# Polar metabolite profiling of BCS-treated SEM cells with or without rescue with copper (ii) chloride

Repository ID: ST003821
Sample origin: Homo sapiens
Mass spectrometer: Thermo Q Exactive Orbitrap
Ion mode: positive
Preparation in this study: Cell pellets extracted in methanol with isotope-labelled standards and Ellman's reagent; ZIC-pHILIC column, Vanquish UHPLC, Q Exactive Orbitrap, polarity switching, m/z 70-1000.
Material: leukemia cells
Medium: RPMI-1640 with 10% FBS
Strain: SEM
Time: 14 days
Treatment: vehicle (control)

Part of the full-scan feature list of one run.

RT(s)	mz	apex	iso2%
240	254.066	1.0e5	-
240	136.076	1.0e5	-
240	188.128	9.7e4	-
240	245.113	9.7e4	-
240	290.269	9.2e4	-
240	459.974	8.9e4	-
240	286.248	6.6e4	-
240	522.253	6.4e4	-
241	445.935	4.4e5	-
241	242.284	1.2e5	-
241	90.547	1.0e5	-
241	205.191	8.3e4	-
241	130.123	6.6e4	-
243	202.064	1.1e5	-
243	198.149	7.6e4	-
244	446.045	1.4e5	-
246	234.149	8.1e4	-
246	142.069	7.3e4	-
246	378.169	6.5e4	-
246	217.107	6.2e4	-
246	201.039	6.1e4	-
247	150.112	2.2e5	-
247	447.012	1.8e5	-
247	163.148	7.7e4	-
247	171.101	6.2e4	-
249	173.064	2.6e5	-
249	450.972	1.8e5	-
249	215.066	1.6e5	-
249	168.069	9.3e4	-
249	295.210	8.1e4	-
249	403.303	8.1e4	-
249	136.105	7.7e4	-
249	234.133	6.3e4	-
250	247.038	1.6e5	-
250	285.053	1.4e5	-
250	363.106	1.3e5	-
250	192.138	8.8e4	-
250	146.081	6.9e4	-
251	428.949	3.7e5	-
251	446.946	1.6e5	-
251	335.105	1.4e5	-
251	316.176	1.1e5	-
251	427.165	1.1e5	-
251	226.159	7.8e4	-
251	142.050	5.9e4	-
253	143.027	3.2e5	-
253	228.232	1.1e5	-
253	338.341	1.1e5	-
253	258.073	9.0e4	-
253	870.939	8.7e4	-
254	161.038	2.3e5	-
254	398.975	1.8e5	-
254	396.959	1.4e5	-
254	441.059	1.4e5	-
254	267.061	1.4e5	-
254	199.071	1.3e5	-
254	253.082	1.2e5	-
254	489.000	1.1e5	-
254	459.974	9.8e4	-
254	141.091	8.2e4	-
254	194.084	7.6e4	-
254	107.386	7.4e4	-
254	132.102	7.2e4	-
254	235.153	6.9e4	-
254	279.093	6.6e4	-
254	95.060	6.4e4	-
254	198.112	6.1e4	-
254	220.081	6.1e4	-
256	243.050	6.3e5	-
256	436.932	1.3e5	-
256	245.077	1.1e5	-
256	450.584	9.4e4	-
256	234.091	8.5e4	-
256	442.036	8.1e4	-
256	388.340	7.2e4	-
256	235.169	6.4e4	-
259	449.980	2.6e5	-
259	164.082	2.4e5	-
259	353.042	2.0e5	-
259	124.063	2.0e5	-
259	492.985	1.7e5	-
259	352.017	9.6e4	-
259	257.113	9.1e4	-
259	177.054	8.2e4	-
259	398.175	7.7e4	-
259	448.230	7.0e4	-
259	159.157	6.3e4	-
260	335.005	2.3e5	-
260	445.926	1.5e5	-
260	234.149	6.7e4	-
260	366.984	6.0e4	-
262	117.091	1.0e5	-
262	197.128	7.2e4	-
263	129.066	7.7e5	-
263	89.996	7.7e5	-
263	187.071	1.9e5	-
263	414.050	1.9e5	-
263	217.082	1.3e5	-
263	144.078	1.1e5	-
263	338.156	6.8e4	-
265	127.032	2.8e5	-
265	450.972	1.3e5	-
265	194.052	1.1e5	-
265	298.110	8.1e4	-
265	195.138	7.5e4	-
266	136.062	3.7e5	-
266	139.050	2.0e5	-
266	381.169	1.3e5	-
266	200.055	1.1e5	-
266	339.026	7.4e4	-
267	221.121	6.6e5	-
267	285.071	2.8e5	-
267	198.087	1.7e5	-
267	309.226	1.5e5	-
267	187.053	9.1e4	-
267	146.117	8.5e4	-
267	126.091	6.3e4	-
267	175.148	6.1e4	-
267	126.074	6.0e4	-
269	202.107	2.9e5	-
269	830.901	1.6e5	-
269	184.097	1.4e5	-
269	393.290	1.1e5	-
269	215.139	7.7e4	-
270	218.138	2.4e5	-
270	205.064	1.3e5	-
270	301.102	1.2e5	-
270	119.085	9.7e4	-
270	246.114	9.1e4	-
270	175.144	8.2e4	-
270	242.077	7.8e4	-
270	200.128	6.2e4	-
270	174.112	6.0e4	-
272	869.937	1.9e5	-
272	203.055	9.6e4	-
272	158.081	6.2e4	-
273	158.190	3.8e5	-
273	147.076	3.6e5	-
273	210.133	2.5e5	-
273	86.060	2.0e5	-
273	198.149	6.8e4	-
275	111.055	5.4e5	-
275	182.081	1.3e5	-
275	100.112	1.2e5	-
275	141.102	1.1e5	-
275	156.089	1.1e5	-
276	449.979	2.5e5	-
276	452.322	8.8e4	-
278	576.003	2.7e5	-
278	173.092	2.4e5	-
278	184.060	1.0e5	-
278	378.170	6.3e4	-
279	181.122	7.5e4	-
279	267.050	7.0e4	-
281	569.171	1.4e5	-
281	154.044	1.3e5	-
281	447.346	1.2e5	-
281	211.097	1.0e5	-
281	130.086	9.9e4	-
281	257.084	9.3e4	-
281	610.179	8.9e4	-
281	256.175	7.9e4	-
281	336.326	7.1e4	-
281	300.118	6.5e4	-
282	173.044	5.7e5	-
282	103.500	3.4e5	-
282	130.050	3.0e5	-
282	162.055	2.2e5	-
282	409.944	1.6e5	-
282	178.050	1.3e5	-
282	398.009	1.3e5	-
282	170.117	8.2e4	-
282	217.107	7.4e4	-
282	222.122	6.5e4	-
283	88.112	3.8e5	-
283	241.154	3.7e5	-
283	365.993	1.3e5	-
283	174.057	9.5e4	-
283	397.979	8.7e4	-
283	143.106	7.3e4	-
283	197.092	6.2e4	-
285	155.034	4.2e5	-
285	149.064	2.9e5	-
285	393.290	1.1e5	-
285	577.005	1.1e5	-
285	158.117	1.0e5	-
285	316.175	9.3e4	-
285	156.138	6.4e4	-
286	152.047	2.9e5	-
286	180.065	2.5e5	-
286	192.087	2.3e5	-
286	213.123	7.4e4	-
286	169.049	6.8e4	-
286	194.085	6.2e4	-
288	189.087	1.2e5	-
288	168.123	1.0e5	-
288	229.154	9.1e4	-
288	179.034	7.0e4	-
288	109.101	6.3e4	-
288	228.122	6.0e4	-
